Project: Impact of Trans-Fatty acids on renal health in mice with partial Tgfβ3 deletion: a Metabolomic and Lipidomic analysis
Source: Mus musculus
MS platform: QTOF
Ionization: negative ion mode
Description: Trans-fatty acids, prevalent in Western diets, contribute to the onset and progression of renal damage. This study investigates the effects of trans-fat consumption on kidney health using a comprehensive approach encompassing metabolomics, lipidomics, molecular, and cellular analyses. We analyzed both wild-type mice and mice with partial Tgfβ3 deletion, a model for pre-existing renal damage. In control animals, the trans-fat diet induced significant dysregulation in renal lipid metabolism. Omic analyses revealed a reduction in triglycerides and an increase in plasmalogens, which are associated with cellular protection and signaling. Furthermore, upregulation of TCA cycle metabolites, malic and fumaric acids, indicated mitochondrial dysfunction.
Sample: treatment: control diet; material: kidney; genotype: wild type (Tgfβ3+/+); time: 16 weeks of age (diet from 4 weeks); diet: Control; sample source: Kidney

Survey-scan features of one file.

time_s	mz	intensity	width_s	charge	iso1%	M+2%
843	979.508	3.8e3	36	-	-	-
843	683.442	2.3e3	11	1	46	-
843	818.533	1.5e3	42	-	-	-
843	1041.484	1.3e3	43	1	69	-
843	817.535	1.2e3	31	-	-	-
843	708.497	1.1e3	14	-	-	-
843	952.489	1.1e3	51	-	-	-
844	962.534	3.6e3	29	-	-	-
844	972.490	3.5e3	30	1	54	54
844	209.929	1.4e3	32	-	-	-
844	737.552	1.2e3	37	-	-	-
845	1006.519	1.3e3	61	1	89	-
845	794.531	1.3e3	38	-	-	-
845	964.541	1.2e3	76	-	-	-
845	1018.482	1.0e3	35	-	-	-
846	823.567	4.3e3	22	-	-	-
846	938.533	3.7e3	36	-	-	-
847	838.500	3.7e3	15	1	46	-
847	1040.479	1.5e3	33	-	-	-
847	1001.513	1.1e3	30	-	-	-
847	460.000	1.0e3	28	-	-	-
847	1086.471	1.0e3	31	-	-	-
848	948.489	3.3e3	37	-	-	-
848	608.526	2.7e3	14	-	-	-
848	916.444	1.8e3	14	-	-	-
848	915.446	1.3e3	43	-	-	-
848	948.153	1.1e3	29	-	-	-
848	910.615	1.0e3	15	-	-	-
849	858.562	3.4e3	19	1	71	-
849	253.919	2.8e3	159	-	-	-
849	963.536	2.2e3	28	-	-	-
849	355.029	2.1e3	20	-	-	-
849	824.564	1.7e3	23	-	-	-
849	1017.482	1.3e3	37	-	-	-
849	1030.519	1.2e3	39	-	-	-
849	376.928	1.1e3	48	-	-	-
849	608.037	1.0e3	27	-	-	-
849	906.489	1.0e3	14	-	-	-
850	1013.049	2.7e3	12	2	111	-
850	108.989	1.1e3	31	-	-	-
851	125.873	3.4e3	19	-	-	-
851	1036.050	2.2e3	6	2	87	-
851	254.936	1.2e3	11	-	-	-
851	126.881	1.2e3	30	-	-	-
851	963.136	1.2e3	35	1	89	-
851	136.909	1.1e3	26	-	-	-
851	609.528	1.1e3	8	-	-	-
852	887.550	1.2e3	11	-	-	-
852	949.154	1.0e3	18	1	74	-
853	810.560	3.4e3	23	1	53	-
853	798.562	1.6e3	14	1	70	-
853	307.856	1.2e3	29	-	-	-
853	299.938	1.1e3	32	-	-	-
854	127.870	2.2e3	24	-	-	-
854	1002.440	1.4e3	12	-	-	-
854	951.497	1.3e3	46	-	-	-
854	999.521	1.3e3	15	-	-	-
854	734.499	1.3e3	32	-	-	-
855	814.500	1.1e3	10	-	-	-
855	786.562	1.1e3	50	1	66	-
856	934.452	4.4e3	12	1	49	35
856	933.446	3.1e3	12	-	-	-
856	893.551	1.5e3	21	-	-	-
856	879.577	1.1e3	11	-	-	-
857	723.510	2.2e3	39	-	-	-
857	873.550	1.5e3	24	-	-	-
857	919.473	1.3e3	13	-	-	-
857	918.477	1.3e3	14	-	-	-
857	928.558	1.0e3	15	-	-	-
858	672.497	2.2e3	16	1	44	-
858	944.561	1.6e3	16	1	65	-
858	123.005	1.4e3	52	-	-	-
858	166.866	1.1e3	22	-	-	-
860	965.500	1.0e3	10	1	95	-
861	809.516	4.4e3	35	1	40	-
861	992.480	2.5e3	32	1	57	46
861	876.498	1.4e3	21	1	65	-
861	928.490	1.4e3	36	1	50	-
861	922.500	1.2e3	22	-	-	-
862	831.526	1.3e3	22	-	-	-
862	892.539	1.2e3	35	-	-	-
863	848.554	3.8e3	30	-	-	-
863	956.514	3.3e3	34	1	37	-
863	763.567	2.3e3	37	-	-	-
863	1037.477	1.7e3	36	1	54	-
863	373.045	1.6e3	190	-	-	-
863	720.545	1.2e3	31	-	-	-
863	303.233	1.0e3	16	-	-	-
864	886.453	2.0e3	20	-	-	-
865	894.479	1.7e3	20	-	-	-
865	895.472	1.6e3	28	1	64	-
865	969.492	1.3e3	32	-	-	-
865	899.503	1.0e3	23	-	-	-
866	788.623	2.8e3	8	-	-	-
866	750.528	2.6e3	29	-	-	-
866	725.442	1.1e3	12	-	-	-
867	926.494	3.5e3	31	1	60	-
867	834.628	1.8e3	13	1	64	-
867	914.450	1.6e3	13	-	-	-
867	864.504	1.2e3	26	1	56	-
867	923.498	1.2e3	34	-	-	-
867	968.486	1.2e3	23	-	-	-
867	913.541	1.1e3	23	-	-	-
868	978.440	2.3e3	25	1	43	36
868	845.555	1.9e3	21	-	-	-
869	977.532	3.5e3	18	1	66	-
869	901.501	2.2e3	22	1	51	-
869	1009.471	1.4e3	20	-	-	-
869	977.435	1.4e3	22	-	-	-
869	887.456	1.2e3	21	-	-	-
869	864.448	1.1e3	16	-	-	-
870	850.491	1.5e3	34	-	-	-
870	941.511	1.4e3	28	1	64	-
870	796.544	1.1e3	16	-	-	-
870	255.233	1.1e3	100	-	-	-
871	984.534	1.0e3	18	-	-	-
871	1012.541	1.0e3	16	-	-	-
872	929.532	2.1e3	20	-	-	-
872	921.562	2.0e3	48	-	-	-
872	1045.515	1.0e3	25	-	-	-
873	1008.466	1.1e3	21	-	-	-
874	1105.465	1.0e3	34	-	-	-
875	930.533	1.3e3	19	-	-	-
875	1006.455	1.2e3	18	1	52	-
877	1016.498	2.8e3	17	1	58	-
877	976.505	1.8e3	35	-	-	-
877	1031.475	1.7e3	19	1	49	-
877	777.536	1.6e3	13	-	-	-
878	1021.522	3.6e3	19	-	-	-
878	975.514	1.8e3	20	-	-	-
878	1005.520	1.4e3	37	-	-	-
878	988.479	1.1e3	17	1	70	55
878	1026.483	1.1e3	19	-	-	-
878	1044.496	1.0e3	31	-	-	-
879	984.467	4.1e3	17	-	-	-
879	991.037	4.0e3	12	2	112	-
880	795.541	2.2e3	38	-	-	-
880	1015.512	2.1e3	20	-	-	-
880	1014.039	1.5e3	12	1	79	-
880	1121.444	1.3e3	16	-	-	-
881	864.567	3.4e3	24	1	55	19
881	1053.460	3.0e3	18	1	55	39
881	1052.455	2.4e3	17	-	-	-
881	1022.525	2.0e3	22	-	-	-
881	1001.518	1.2e3	21	-	-	-
881	959.427	1.1e3	14	-	-	-
881	98.939	1.1e3	40	-	-	-
881	876.479	1.0e3	16	-	-	-
882	882.487	3.7e3	14	1	55	-
882	796.524	2.9e3	20	1	68	-
882	1030.473	2.8e3	19	-	-	-
882	728.523	1.9e3	11	1	40	-
882	1089.507	1.0e3	17	-	-	-
883	891.435	4.1e3	14	-	-	-
883	884.589	1.5e3	14	-	-	-
883	877.467	1.4e3	15	-	-	-
883	798.553	1.2e3	17	-	-	-
883	849.557	1.1e3	30	-	-	-
884	1120.440	1.1e3	17	-	-	-
884	880.493	1.1e3	20	-	-	-
886	894.539	1.8e3	34	-	-	-
886	841.579	1.8e3	31	-	-	-
887	820.511	1.3e3	19	-	-	-
887	860.498	1.1e3	46	-	-	-
889	835.568	2.4e3	23	-	-	-
889	241.058	1.5e3	268	-	-	-
890	980.936	1.9e3	302	-	-	-
890	1004.045	1.7e3	12	2	93	-
891	867.435	3.8e3	18	-	-	-
891	299.027	2.3e3	154	-	-	-
891	786.563	2.2e3	19	-	-	-
891	853.463	1.2e3	22	1	59	-
891	922.537	1.1e3	8	-	-	-
892	966.536	2.5e3	31	-	-	-
892	936.433	1.5e3	21	-	-	-
893	858.490	3.9e3	17	1	48	-
893	852.478	1.4e3	23	-	-	-
893	303.233	1.1e3	14	-	-	-
894	950.552	1.1e3	9	-	-	-
895	984.510	2.3e3	23	-	-	-
896	1014.532	2.7e3	36	-	-	-
896	1095.494	1.2e3	28	-	-	-
898	225.007	1.4e3	44	-	-	-
898	787.567	1.1e3	20	-	-	-
898	862.452	1.0e3	16	-	-	-
899	906.573	3.8e3	34	1	24	-
899	981.522	3.2e3	32	-	-	-
899	700.524	2.8e3	24	-	-	-
899	785.515	1.3e3	26	-	-	-
900	967.537	1.9e3	33	1	48	-
900	821.555	1.4e3	65	-	-	-
900	1009.541	1.2e3	49	-	-	-
901	777.562	3.2e3	33	-	-	-
901	1012.542	1.3e3	15	-	-	-
901	999.535	1.1e3	24	-	-	-
901	913.568	1.0e3	22	-	-	-
902	1040.539	1.3e3	42	-	-	-
902	123.005	1.1e3	28	-	-	-
904	940.549	3.2e3	31	1	59	-
904	977.131	3.0e3	48	1	88	51
904	1018.499	1.5e3	42	1	60	-
904	888.124	1.1e3	25	1	65	-
904	199.900	1.1e3	47	-	-	-
904	948.584	1.0e3	11	-	-	-
905	801.612	4.1e3	22	-	-	-
905	950.506	2.8e3	30	1	63	57
905	856.555	2.4e3	12	1	50	-
905	1041.551	1.4e3	31	1	54	-
905	948.157	1.1e3	26	-	-	-
906	725.459	1.4e3	15	-	-	-
907	976.131	3.6e3	49	-	-	-
907	1050.499	1.9e3	37	1	84	-
907	829.095	1.4e3	47	-	-	-
907	307.856	1.1e3	46	-	-	-
907	74.991	1.0e3	90	-	-	-
908	923.629	3.1e3	12	1	64	25
908	808.585	1.2e3	36	-	-	-
909	751.458	1.8e3	16	1	59	-
909	816.614	1.6e3	13	-	-	-
909	934.523	1.5e3	36	-	-	-
909	780.411	1.1e3	10	-	-	-
909	459.002	1.1e3	31	-	-	-
910	225.007	1.4e3	19	-	-	-
910	872.451	1.2e3	41	1	69	-
912	917.452	2.9e3	17	-	-	-
912	894.461	1.3e3	6	-	-	-
912	821.637	1.2e3	20	-	-	-
912	985.456	1.1e3	7	-	-	-
913	908.505	3.5e3	18	-	-	-
913	903.485	1.2e3	18	1	66	-
913	1186.765	1.1e3	10	-	-	-
914	970.483	1.1e3	9	-	-	-
915	1140.760	2.6e3	10	1	56	-
915	709.460	2.3e3	10	1	51	-
915	934.455	1.6e3	26	-	-	-
916	678.529	1.3e3	10	-	-	-
916	627.533	1.2e3	12	-	-	-
916	694.478	1.1e3	12	-	-	-
917	692.479	1.8e3	10	-	-	-
917	1023.533	1.4e3	14	-	-	-
918	986.480	1.8e3	21	-	-	-
919	909.452	2.3e3	37	-	-	-
919	987.487	1.9e3	19	-	-	-
919	1027.046	1.2e3	13	2	109	-
919	931.453	1.1e3	18	1	65	-
920	1024.441	1.8e3	17	-	-	-
920	962.462	1.3e3	18	1	70	-
921	955.549	4.4e3	18	1	58	-
921	894.471	3.0e3	18	1	61	-
921	1004.044	2.9e3	13	2	112	-
921	1150.745	1.3e3	11	-	-	-
921	866.592	1.1e3	21	-	-	-
921	126.881	1.1e3	33	-	-	-
922	816.516	4.3e3	15	1	56	20
922	951.459	1.2e3	25	-	-	-
922	1091.426	1.0e3	17	1	73	-
923	1023.438	2.6e3	19	-	-	-
923	978.447	1.8e3	22	-	-	-
923	968.489	1.6e3	17	1	74	-
923	884.502	1.5e3	24	-	-	-
923	954.508	1.2e3	13	-	-	-
923	176.909	1.1e3	48	-	-	-
924	941.472	2.1e3	18	1	70	-
924	726.535	1.6e3	16	-	-	-
925	674.513	3.1e3	12	1	43	-
925	789.535	1.2e3	9	-	-	-
925	752.549	1.1e3	17	-	-	-
925	933.454	1.1e3	38	-	-	-
926	921.495	1.4e3	6	1	67	-
926	988.489	1.3e3	19	-	-	-
926	938.529	1.3e3	16	1	64	-
927	935.462	3.7e3	12	-	-	-
927	902.600	2.3e3	16	1	63	-
927	1030.703	1.9e3	9	1	65	-
927	1004.456	1.8e3	9	1	52	41
927	890.467	1.5e3	14	-	-	-
927	952.496	1.5e3	15	-	-	-
927	921.484	1.3e3	15	1	68	-
927	924.513	1.3e3	9	-	-	-
927	920.484	1.3e3	27	-	-	-
927	994.500	1.2e3	10	1	58	-
927	827.625	1.1e3	16	-	-	-
927	842.589	1.0e3	20	-	-	-
928	926.511	4.0e3	12	1	56	-
928	820.558	2.0e3	54	-	-	-
928	907.583	1.2e3	14	-	-	-
928	1003.452	1.0e3	11	-	-	-
929	930.580	2.5e3	13	1	61	-
929	762.554	2.0e3	23	-	-	-
929	1024.523	1.2e3	27	1	68	54
929	492.970	1.1e3	158	-	-	-
929	1015.557	1.0e3	20	-	-	-
929	940.474	1.0e3	13	-	-	-
930	888.467	3.1e3	14	1	48	-
930	887.462	2.0e3	21	-	-	-
930	1055.532	1.0e3	9	-	-	-
931	830.947	2.8e3	203	-	-	-
931	1014.058	1.2e3	11	2	175	-
932	225.026	4.3e3	248	-	-	-
934	473.284	2.4e3	162	-	-	-
936	953.473	3.8e3	17	1	66	-
936	916.468	2.4e3	22	-	-	-
936	851.517	1.8e3	16	-	-	-
936	1534.086	1.3e3	12	1	95	-
936	850.504	1.2e3	19	-	-	-
936	283.264	1.1e3	27	-	-	-
937	866.463	3.6e3	16	1	60	28
937	303.233	2.2e3	20	-	-	-
937	864.512	2.1e3	26	1	67	-
937	269.131	1.6e3	274	-	-	-
937	944.490	1.2e3	28	1	44	-
938	915.535	1.9e3	28	-	-	-
939	431.977	1.3e3	141	-	-	-
940	981.459	2.4e3	32	-	-	-
940	876.514	1.7e3	21	1	53	-
940	988.692	1.6e3	19	1	59	-
940	904.440	1.0e3	17	1	47	-
941	929.511	2.2e3	27	1	53	-
941	874.516	1.3e3	21	-	-	-
941	1170.772	1.1e3	16	-	-	-
942	943.487	2.2e3	25	-	-	-
942	880.521	1.7e3	22	1	64	-
942	225.007	1.3e3	26	-	-	-
943	914.532	3.5e3	28	-	-	-
943	979.450	3.2e3	35	-	-	-
943	1025.453	1.5e3	43	1	72	-
944	900.573	2.3e3	41	-	-	-
944	964.485	1.9e3	34	1	64	-
944	902.439	1.9e3	22	-	-	-
944	901.434	1.0e3	18	-	-	-
945	833.597	4.0e3	45	-	-	-
945	900.514	3.2e3	27	-	-	-
945	928.513	2.4e3	30	-	-	-
945	751.474	1.6e3	15	1	49	-
946	982.460	1.7e3	41	1	57	-
946	796.397	1.3e3	22	1	56	-
946	824.499	1.2e3	25	-	-	-
946	1047.436	1.1e3	58	-	-	-
947	736.528	3.6e3	21	1	53	-
947	777.473	2.1e3	17	1	53	-
947	1048.441	1.9e3	36	-	-	-
947	806.426	1.6e3	14	1	53	-
948	948.507	1.2e3	35	-	-	-
949	761.577	3.9e3	12	1	62	24
949	970.500	2.3e3	40	1	65	-
949	1002.525	1.1e3	63	-	-	-
949	865.574	1.0e3	11	-	-	-
950	990.564	2.5e3	33	-	-	-
950	798.538	2.5e3	27	-	-	-
950	771.566	1.4e3	52	-	-	-
951	904.567	2.4e3	45	-	-	-
951	297.047	1.9e3	181	-	-	-
952	1001.524	1.2e3	47	-	-	-
953	1049.447	1.1e3	45	1	80	-
953	139.891	1.1e3	16	-	-	-
954	816.552	1.8e3	21	1	63	-
954	1007.540	1.7e3	45	-	-	-
955	1014.708	3.2e3	15	1	59	30
955	871.572	2.5e3	20	-	-	-
955	1031.535	1.9e3	42	1	71	-
955	799.545	1.2e3	40	-	-	-
956	636.557	3.8e3	13	1	48	-
956	797.533	3.3e3	24	-	-	-
956	1000.519	1.7e3	54	-	-	-
956	845.451	1.1e3	19	-	-	-
957	735.474	1.7e3	14	1	50	-
957	991.566	1.5e3	35	-	-	-
958	1008.538	1.4e3	64	-	-	-
958	704.554	1.3e3	23	-	-	-
959	846.456	1.5e3	18	-	-	-
960	905.111	1.2e3	126	-	-	-
960	968.558	1.1e3	55	-	-	-
961	818.587	3.3e3	32	1	49	-
961	966.561	2.1e3	48	-	-	-
961	795.565	1.5e3	44	-	-	-
962	1042.670	2.7e3	18	1	61	28
962	903.113	2.3e3	124	-	-	-
962	851.571	1.6e3	53	-	-	-
962	976.520	1.6e3	46	-	-	-
963	1154.776	1.1e3	9	-	-	-
964	820.398	1.3e3	9	-	-	-
965	718.538	2.9e3	16	1	46	-
965	902.112	2.7e3	123	-	-	-
965	904.112	2.1e3	121	-	-	-
965	930.646	1.7e3	14	1	55	-
965	869.567	1.6e3	13	1	85	-
965	801.474	1.6e3	9	1	52	-
965	762.539	1.5e3	22	-	-	-
965	815.600	1.5e3	56	-	-	-
965	830.427	1.1e3	8	-	-	-
965	1068.507	1.0e3	40	-	-	-
966	178.978	3.9e3	201	-	-	-
966	703.544	1.7e3	21	-	-	-
966	168.989	1.1e3	83	-	-	-
967	907.583	1.8e3	34	1	37	-
967	967.556	1.3e3	82	-	-	-
967	944.584	1.0e3	7	-	-	-
969	846.549	1.0e3	31	-	-	-
970	974.563	1.1e3	26	-	-	-
970	1006.703	1.0e3	10	-	-	-
